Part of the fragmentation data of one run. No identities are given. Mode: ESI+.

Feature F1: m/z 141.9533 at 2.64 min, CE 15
117.048[1.000]

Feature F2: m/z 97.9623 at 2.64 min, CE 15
94.986[1.000];93.475[0.510];90.153[0.314];89.365[0.902];72.992[0.314];68.223[0.333];66.671[0.431];60.650[0.431]

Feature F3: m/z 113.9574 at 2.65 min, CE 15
107.209[1.000]

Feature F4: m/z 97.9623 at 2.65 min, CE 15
67.905[1.000]

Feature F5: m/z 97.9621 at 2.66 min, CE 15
92.351[0.517];90.873[0.516];88.235[0.586];71.335[0.724];68.845[1.000];62.050[0.954];61.820[0.828]

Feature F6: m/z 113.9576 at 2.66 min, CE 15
68.344[1.000]

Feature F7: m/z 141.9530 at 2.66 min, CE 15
97.965[1.000];84.954[0.456]

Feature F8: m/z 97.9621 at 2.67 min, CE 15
86.968[1.000]

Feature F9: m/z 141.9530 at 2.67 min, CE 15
129.065[1.000]

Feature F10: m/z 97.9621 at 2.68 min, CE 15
92.927[0.205];78.400[0.205];77.216[1.000];73.455[0.417];67.242[0.294];66.023[0.443];51.582[0.398]

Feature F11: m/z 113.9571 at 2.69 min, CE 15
81.236[1.000]

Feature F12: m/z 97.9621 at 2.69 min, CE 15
60.539[1.000]

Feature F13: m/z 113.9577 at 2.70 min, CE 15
97.034[1.000]

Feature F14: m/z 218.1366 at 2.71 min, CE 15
174.898[0.355];145.099[0.192];136.924[0.442];116.903[0.197];112.985[0.093];85.902[0.087];85.023[1.000]

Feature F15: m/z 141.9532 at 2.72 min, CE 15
99.960[1.000];84.955[0.905]

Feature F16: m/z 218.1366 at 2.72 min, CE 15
218.137[0.156];170.091[0.042];159.060[0.188];145.094[0.065];144.097[0.121];116.925[0.038];106.949[0.112];85.021[1.000];84.977[0.024];84.073[0.050]

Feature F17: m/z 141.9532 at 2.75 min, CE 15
100.926[0.390];98.955[0.705];83.952[0.609];67.632[1.000]

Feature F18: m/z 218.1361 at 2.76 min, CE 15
218.136[0.223];159.062[0.011];159.059[0.035];145.099[0.016];144.097[0.215];129.072[0.031];86.024[0.017];85.022[1.000];84.075[0.068]

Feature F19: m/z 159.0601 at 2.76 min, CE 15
92.806[1.000]

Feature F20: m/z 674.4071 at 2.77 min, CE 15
582.926[0.039];486.678[0.021];457.261[0.108];455.208[0.023];381.466[0.017];338.855[0.020];299.252[0.025];258.245[0.017];242.128[0.017];242.117[0.015];241.120[0.043];240.119[0.807];232.154[0.040];198.037[0.038];182.048[0.019];182.043[0.017];181.043[1.000];146.175[0.019]

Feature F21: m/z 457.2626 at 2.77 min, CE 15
454.952[0.052];454.043[0.119];436.009[0.060];379.365[0.048];364.808[0.090];335.808[0.125];333.284[0.071];305.802[0.152];294.799[0.075];240.118[0.252];212.983[0.131];200.888[0.060];199.013[0.042];193.010[0.067];182.049[0.125];181.041[1.000];170.985[0.090];122.087[0.102]

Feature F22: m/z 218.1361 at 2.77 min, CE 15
218.136[0.204];159.060[0.021];145.101[0.018];144.097[0.200];129.074[0.016];86.024[0.020];85.021[1.000];84.074[0.067];60.074[0.010]

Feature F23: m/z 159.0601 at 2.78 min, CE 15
143.081[1.000]

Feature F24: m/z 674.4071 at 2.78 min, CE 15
674.401[0.015];457.259[0.076];399.814[0.018];330.131[0.011];242.125[0.028];241.126[0.023];241.119[0.016];240.119[0.510];232.152[0.042];183.048[0.016];182.047[0.092];181.042[1.000];107.004[0.025]

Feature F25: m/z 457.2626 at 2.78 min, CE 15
421.781[0.036];359.274[0.055];302.817[0.086];270.279[0.125];261.142[0.050];241.122[0.046];240.117[0.576];217.815[0.127];211.984[0.043];182.994[0.065];182.051[0.027];182.046[0.123];181.042[1.000];166.148[0.043];107.005[0.153]

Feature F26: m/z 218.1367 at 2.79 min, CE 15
218.136[0.274];159.060[0.066];145.098[0.024];144.096[0.252];129.073[0.031];86.025[0.051];85.077[0.012];85.022[1.000];84.074[0.072]

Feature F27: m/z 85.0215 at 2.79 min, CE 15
75.708[0.347];62.423[0.551];50.713[1.000]

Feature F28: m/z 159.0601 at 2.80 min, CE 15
133.882[0.706];97.961[0.392];85.021[0.921];84.953[1.000]

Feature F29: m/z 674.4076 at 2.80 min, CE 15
459.418[0.017];458.272[0.020];457.265[0.079];340.234[0.014];327.003[0.016];280.348[0.012];269.107[0.013];241.123[0.093];241.113[0.014];240.118[0.676];201.983[0.014];183.050[0.011];182.046[0.070];181.043[1.000];173.079[0.010];166.078[0.039];159.149[0.011];107.007[0.030]

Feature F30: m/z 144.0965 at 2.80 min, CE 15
144.100[0.372];132.048[0.298];84.075[0.274];84.071[1.000]

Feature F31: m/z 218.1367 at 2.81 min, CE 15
218.136[0.227];159.060[0.070];145.099[0.023];144.097[0.159];86.025[0.045];85.022[1.000];84.077[0.011];84.074[0.041]

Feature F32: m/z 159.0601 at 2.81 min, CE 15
135.059[0.900];119.078[1.000];90.039[0.600];72.978[0.629]

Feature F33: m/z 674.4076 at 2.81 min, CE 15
674.410[0.033];571.780[0.016];485.485[0.015];457.268[0.042];457.259[0.065];377.956[0.014];275.937[0.018];275.901[0.014];272.301[0.014];241.120[0.045];240.118[0.622];233.161[0.036];182.047[0.093];181.197[0.015];181.087[0.015];181.042[1.000];166.080[0.036];99.037[0.018]

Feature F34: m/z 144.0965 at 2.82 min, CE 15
128.056[0.815];104.999[0.963];104.643[1.000];103.943[0.667];69.507[0.519]

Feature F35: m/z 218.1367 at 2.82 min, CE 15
218.136[0.146];159.060[0.045];145.100[0.017];144.097[0.133];129.072[0.032];86.025[0.044];85.022[1.000];84.074[0.059]

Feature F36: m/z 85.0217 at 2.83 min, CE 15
64.072[0.903];57.210[1.000];52.765[0.851]

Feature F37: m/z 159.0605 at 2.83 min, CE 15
154.623[0.507];107.044[1.000];106.985[0.860];91.554[0.744];84.953[0.768]

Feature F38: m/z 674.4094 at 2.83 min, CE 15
669.555[0.024];548.318[0.019];504.180[0.036];493.836[0.018];457.271[0.018];457.260[0.053];446.484[0.043];418.371[0.023];370.758[0.049];245.941[0.041];241.126[0.094];241.116[0.025];240.119[0.606];195.877[0.018];182.048[0.235];181.044[1.000];107.005[0.042];102.085[0.027]

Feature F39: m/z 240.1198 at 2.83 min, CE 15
211.105[0.960];186.104[1.000];156.894[0.180];130.010[0.760];84.954[0.420]

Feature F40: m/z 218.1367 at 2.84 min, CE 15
218.137[0.272];159.061[0.052];144.096[0.178];129.073[0.012];98.089[0.014];86.025[0.043];85.088[0.016];85.022[1.000];84.074[0.061];66.005[0.013]

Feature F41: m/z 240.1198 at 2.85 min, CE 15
181.389[1.000];169.177[0.286];135.737[0.221];98.051[0.455]

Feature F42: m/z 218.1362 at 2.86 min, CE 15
218.136[0.164];216.046[0.022];216.005[0.018];178.924[0.011];159.061[0.048];144.097[0.210];131.951[0.043];129.074[0.053];102.037[0.013];98.090[0.012];92.016[0.016];85.064[0.018];85.022[1.000];84.074[0.122];57.027[0.015]

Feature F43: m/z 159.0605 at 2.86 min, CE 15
144.075[0.226];132.899[0.290];103.007[0.693];91.046[0.613];74.945[1.000]

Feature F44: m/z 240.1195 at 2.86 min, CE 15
217.795[1.000];158.895[0.833];113.877[0.533];97.960[0.667]

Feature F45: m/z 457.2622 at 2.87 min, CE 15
423.193[0.273];411.479[0.130];371.008[0.230];330.054[0.174];310.837[0.093];303.966[0.199];293.910[0.311];281.997[0.286];276.092[0.168];251.826[0.205];242.131[0.161];240.117[0.671];204.781[0.428];182.052[0.170];182.046[0.108];181.043[1.000]

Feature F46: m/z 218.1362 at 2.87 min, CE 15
218.137[0.206];162.134[0.013];162.110[0.012];161.062[0.021];159.060[0.041];144.102[0.020];144.097[0.038];144.092[0.030];110.968[0.017];86.024[0.092];85.088[0.011];85.022[1.000];84.074[0.063]

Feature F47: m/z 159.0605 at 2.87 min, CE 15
97.925[1.000]

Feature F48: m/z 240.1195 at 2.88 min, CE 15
223.937[0.560];192.042[0.460];181.050[1.000];152.891[0.300];133.904[0.480];132.901[0.800]

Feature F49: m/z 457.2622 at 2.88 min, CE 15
421.824[0.197];346.835[0.165];329.775[0.140];317.873[0.260];311.836[0.197];302.823[0.222];284.879[0.140];181.047[0.290];181.042[1.000]

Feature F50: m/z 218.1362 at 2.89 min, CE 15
218.134[0.234];200.144[0.030];187.119[0.036];187.100[0.068];177.923[0.024];159.060[0.021];145.107[0.019];144.097[0.217];136.926[0.021];136.914[0.031];129.073[0.030];128.904[0.116];114.109[0.030];98.130[0.039];90.952[0.037];86.026[0.135];85.021[1.000];57.028[0.044]

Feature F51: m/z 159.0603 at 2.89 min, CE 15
91.049[0.737];88.368[1.000];84.955[0.539];73.537[0.250];72.937[0.472];56.418[0.233]

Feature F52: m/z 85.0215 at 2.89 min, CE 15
76.035[1.000]

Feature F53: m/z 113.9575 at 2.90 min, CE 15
72.933[1.000]

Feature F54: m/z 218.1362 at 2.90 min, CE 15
218.135[0.271];203.141[0.017];179.912[0.068];170.938[0.032];159.062[0.098];152.162[0.014];145.097[0.013];144.097[0.113];136.931[0.015];134.065[0.034];129.075[0.047];128.901[0.029];126.927[0.037];125.040[0.044];85.022[1.000];84.075[0.061];70.885[0.020]

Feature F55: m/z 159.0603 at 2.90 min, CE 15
117.050[1.000]

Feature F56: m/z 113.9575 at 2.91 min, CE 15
91.743[1.000]

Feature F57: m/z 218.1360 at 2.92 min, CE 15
218.138[0.325];211.833[0.026];172.891[0.024];170.807[0.050];161.993[0.077];159.062[0.033];153.144[0.026];147.918[0.121];144.095[0.172];129.073[0.030];128.098[0.033];117.924[0.034];112.962[0.027];87.026[0.066];86.026[0.128];85.022[1.000];84.075[0.030];56.011[0.031]

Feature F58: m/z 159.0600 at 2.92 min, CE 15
157.249[0.490];148.158[0.532];140.912[0.553];121.500[0.745];93.961[0.362];60.619[0.319];50.272[1.000]

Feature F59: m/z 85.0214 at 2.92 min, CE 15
65.100[1.000]

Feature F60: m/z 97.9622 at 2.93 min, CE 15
66.082[1.000]

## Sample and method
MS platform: Waters SYNAPT G2-S
